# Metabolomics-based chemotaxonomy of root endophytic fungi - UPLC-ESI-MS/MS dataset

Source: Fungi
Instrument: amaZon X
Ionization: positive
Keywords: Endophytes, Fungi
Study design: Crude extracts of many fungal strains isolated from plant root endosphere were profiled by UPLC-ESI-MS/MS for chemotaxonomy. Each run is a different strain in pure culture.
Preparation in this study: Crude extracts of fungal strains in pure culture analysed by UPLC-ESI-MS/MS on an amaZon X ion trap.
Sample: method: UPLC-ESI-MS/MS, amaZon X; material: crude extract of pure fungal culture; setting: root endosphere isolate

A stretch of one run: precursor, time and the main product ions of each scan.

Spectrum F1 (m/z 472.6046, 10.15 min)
picco 198.114: 18, picco 199.091: 3, picco 216.138: 100, picco 217.133: 12, picco 282.261: 5, picco 300.308: 9, picco 436.372: 3, picco 437.368: 4, picco 454.366: 48, picco 455.417: 13

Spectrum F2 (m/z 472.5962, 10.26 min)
picco 198.131: 19, picco 216.143: 100, picco 217.090: 10, picco 235.054: 6, picco 237.181: 3, picco 251.094: 4, picco 256.994: 5, picco 300.278: 10, picco 435.241: 4, picco 436.353: 5, picco 437.357: 5, picco 453.209: 13, picco 454.323: 49, picco 455.331: 18

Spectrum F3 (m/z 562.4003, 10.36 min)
picco 347.197: 11, picco 421.208: 7, picco 481.206: 13, picco 482.250: 8, picco 497.168: 10, picco 509.219: 61, picco 510.187: 25, picco 514.191: 12, picco 526.220: 62, picco 527.217: 45, picco 528.246: 14, picco 544.206: 78, picco 545.214: 100, picco 546.180: 27

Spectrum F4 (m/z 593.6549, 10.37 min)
picco 181.090: 12, picco 195.082: 10, picco 197.062: 20, picco 209.004: 14, picco 222.119: 12, picco 223.051: 65, picco 239.056: 22, picco 251.096: 18, picco 267.065: 9, picco 275.151: 11, picco 291.129: 13, picco 301.086: 100, picco 317.142: 11, picco 575.031: 10

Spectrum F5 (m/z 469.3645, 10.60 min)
picco 166.997: 12, picco 169.101: 9, picco 225.122: 17, picco 233.092: 11, picco 235.096: 100, picco 236.138: 16, picco 255.120: 9, picco 269.140: 10, picco 283.104: 28, picco 301.143: 42, picco 302.170: 11, picco 393.241: 10, picco 425.220: 25, picco 451.300: 10

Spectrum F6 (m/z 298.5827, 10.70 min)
picco 113.116: 30, picco 162.897: 6, picco 187.022: 12, picco 220.990: 6, picco 243.120: 8, picco 243.270: 3, picco 261.084: 31, picco 278.933: 7, picco 279.231: 100, picco 280.209: 20, picco 282.241: 25

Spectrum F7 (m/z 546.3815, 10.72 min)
picco 229.205: 4, picco 255.165: 13, picco 467.252: 3, picco 483.253: 6, picco 492.257: 3, picco 493.260: 3, picco 499.209: 4, picco 510.263: 10, picco 511.234: 19, picco 512.214: 6, picco 528.261: 7, picco 529.204: 100, picco 530.175: 30, picco 531.188: 4

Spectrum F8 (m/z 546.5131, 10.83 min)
picco 255.121: 24, picco 256.167: 10, picco 321.114: 12, picco 405.221: 10, picco 483.215: 13, picco 493.083: 10, picco 510.228: 36, picco 511.238: 43, picco 512.193: 16, picco 527.160: 58, picco 527.343: 9, picco 528.228: 42, picco 529.176: 100, picco 530.207: 40

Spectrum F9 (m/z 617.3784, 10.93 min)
picco 206.033: 13, picco 221.073: 60, picco 245.040: 44, picco 261.053: 25, picco 263.088: 100, picco 289.096: 39, picco 305.015: 19, picco 308.209: 17, picco 333.207: 86, picco 334.164: 36, picco 335.194: 18, picco 345.087: 19, picco 351.165: 14, picco 598.236: 14

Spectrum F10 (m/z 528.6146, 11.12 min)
picco 229.152: 6, picco 239.133: 3, picco 279.130: 5, picco 335.259: 18, picco 336.209: 5, picco 361.238: 7, picco 363.161: 5, picco 482.244: 7, picco 483.196: 6, picco 485.162: 4, picco 509.272: 6, picco 510.235: 100, picco 511.230: 90, picco 512.195: 30

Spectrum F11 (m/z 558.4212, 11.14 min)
picco 265.117: 34, picco 293.149: 19, picco 295.178: 51, picco 361.147: 20, picco 377.195: 42, picco 430.134: 50, picco 431.072: 23, picco 432.185: 19, picco 452.202: 27, picco 522.217: 40, picco 539.195: 19, picco 540.208: 100, picco 541.120: 38, picco 542.180: 48

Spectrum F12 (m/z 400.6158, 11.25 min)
picco 144.166: 100, picco 145.164: 10, picco 272.027: 3, picco 282.077: 6, picco 282.351: 15, picco 283.291: 12, picco 296.261: 4, picco 300.229: 49, picco 326.334: 4, picco 364.338: 5, picco 381.174: 8, picco 381.404: 4, picco 382.441: 13, picco 383.399: 5
